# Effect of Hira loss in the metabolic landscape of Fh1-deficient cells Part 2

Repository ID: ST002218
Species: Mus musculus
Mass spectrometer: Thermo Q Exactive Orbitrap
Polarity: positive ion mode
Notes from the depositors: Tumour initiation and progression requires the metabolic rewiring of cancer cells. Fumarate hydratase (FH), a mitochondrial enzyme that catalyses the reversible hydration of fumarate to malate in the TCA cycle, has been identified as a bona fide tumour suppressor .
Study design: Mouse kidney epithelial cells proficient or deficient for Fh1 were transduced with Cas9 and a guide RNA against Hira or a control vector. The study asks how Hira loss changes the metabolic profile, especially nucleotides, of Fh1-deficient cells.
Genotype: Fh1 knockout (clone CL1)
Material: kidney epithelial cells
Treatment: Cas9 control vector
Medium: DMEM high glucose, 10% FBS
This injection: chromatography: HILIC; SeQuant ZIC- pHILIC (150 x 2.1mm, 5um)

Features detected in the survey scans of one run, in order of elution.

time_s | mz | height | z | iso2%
72 | 799.521 | 4.9e5 | 2 | -
72 | 876.589 | 4.7e5 | 2 | -
72 | 681.457 | 4.5e5 | - | -
72 | 625.396 | 4.4e5 | - | -
72 | 846.578 | 4.4e5 | - | -
72 | 705.450 | 4.3e5 | - | -
72 | 703.472 | 4.2e5 | - | -
72 | 874.060 | 3.4e5 | - | -
73 | 733.486 | 1.2e6 | 2 | -
73 | 730.572 | 1.2e6 | 1 | -
73 | 698.466 | 1.2e6 | - | -
73 | 645.429 | 1.0e6 | 2 | -
73 | 777.507 | 9.2e5 | 2 | -
73 | 587.388 | 8.9e5 | 2 | -
73 | 537.167 | 8.8e5 | - | -
73 | 703.511 | 8.7e5 | - | -
73 | 854.575 | 8.6e5 | 2 | -
73 | 84.507 | 8.6e5 | - | -
73 | 754.573 | 7.8e5 | 1 | -
73 | 610.185 | 7.8e5 | - | -
73 | 860.617 | 7.3e5 | 1 | -
73 | 851.545 | 7.2e5 | 1 | -
73 | 663.454 | 7.0e5 | - | -
73 | 538.163 | 6.7e5 | - | -
73 | 728.558 | 6.7e5 | - | -
73 | 738.506 | 6.4e5 | - | -
73 | 565.877 | 5.9e5 | - | -
73 | 574.043 | 5.6e5 | - | -
73 | 769.511 | 5.4e5 | 2 | -
73 | 490.330 | 5.3e5 | - | -
73 | 603.060 | 5.2e5 | - | -
73 | 478.353 | 5.0e5 | - | -
73 | 713.950 | 4.5e5 | - | -
73 | 702.540 | 4.4e5 | - | -
73 | 700.486 | 4.0e5 | 2 | -
73 | 468.317 | 3.8e5 | - | -
73 | 821.533 | 3.7e5 | - | -
73 | 747.998 | 3.6e5 | - | -
73 | 843.548 | 3.4e5 | - | -
73 | 413.267 | 3.4e5 | - | -
73 | 89.842 | 3.2e5 | - | -
73 | 86.952 | 3.0e5 | - | -
73 | 87.174 | 2.6e5 | - | -
73 | 81.281 | 1.8e5 | - | -
74 | 84.397 | 1.0e6 | - | -
74 | 167.034 | 1.0e6 | - | -
74 | 807.520 | 9.0e5 | 2 | -
74 | 87.398 | 9.0e5 | - | -
74 | 714.543 | 8.2e5 | - | -
74 | 81.170 | 7.9e5 | - | -
74 | 842.625 | 7.5e5 | - | -
74 | 84.620 | 7.4e5 | - | -
74 | 829.531 | 7.2e5 | 2 | -
74 | 667.443 | 7.2e5 | 2 | -
74 | 121.028 | 7.1e5 | - | -
74 | 87.511 | 6.9e5 | - | -
74 | 778.575 | 6.9e5 | 1 | -
74 | 856.584 | 6.9e5 | - | -
74 | 874.572 | 6.6e5 | - | -
74 | 676.492 | 6.3e5 | - | -
74 | 830.573 | 6.2e5 | - | -
74 | 84.395 | 6.1e5 | - | -
74 | 781.040 | 5.9e5 | - | -
74 | 113.133 | 5.8e5 | - | -
74 | 822.598 | 5.8e5 | - | -
74 | 669.422 | 5.8e5 | - | -
74 | 824.615 | 5.5e5 | - | -
74 | 722.999 | 5.4e5 | - | -
74 | 87.176 | 5.4e5 | - | -
74 | 672.449 | 5.2e5 | - | -
74 | 880.587 | 5.1e5 | - | -
74 | 639.411 | 4.9e5 | - | -
74 | 81.504 | 4.7e5 | - | -
74 | 727.464 | 4.5e5 | - | -
74 | 87.509 | 4.4e5 | - | -
74 | 689.958 | 4.4e5 | - | -
74 | 502.317 | 4.3e5 | - | -
74 | 673.457 | 4.1e5 | - | -
74 | 71.084 | 3.6e5 | - | -
74 | 71.085 | 2.7e5 | - | -
74 | 89.841 | 1.7e5 | - | -
75 | 726.542 | 1.2e6 | 1 | -
75 | 81.393 | 1.1e6 | - | -
75 | 722.513 | 1.0e6 | - | -
75 | 546.400 | 8.8e5 | - | -
75 | 81.506 | 7.7e5 | - | -
75 | 590.427 | 7.1e5 | - | -
75 | 125.000 | 6.9e5 | - | -
75 | 752.520 | 6.8e5 | - | -
75 | 678.475 | 6.7e5 | - | -
75 | 868.642 | 6.6e5 | - | -
75 | 619.404 | 6.1e5 | - | -
75 | 261.149 | 6.0e5 | - | -
75 | 634.452 | 5.6e5 | - | -
75 | 661.424 | 5.5e5 | - | -
75 | 81.169 | 5.1e5 | - | -
75 | 498.311 | 5.1e5 | - | -
75 | 512.344 | 5.1e5 | - | -
75 | 868.593 | 5.0e5 | - | -
75 | 422.327 | 5.0e5 | - | -
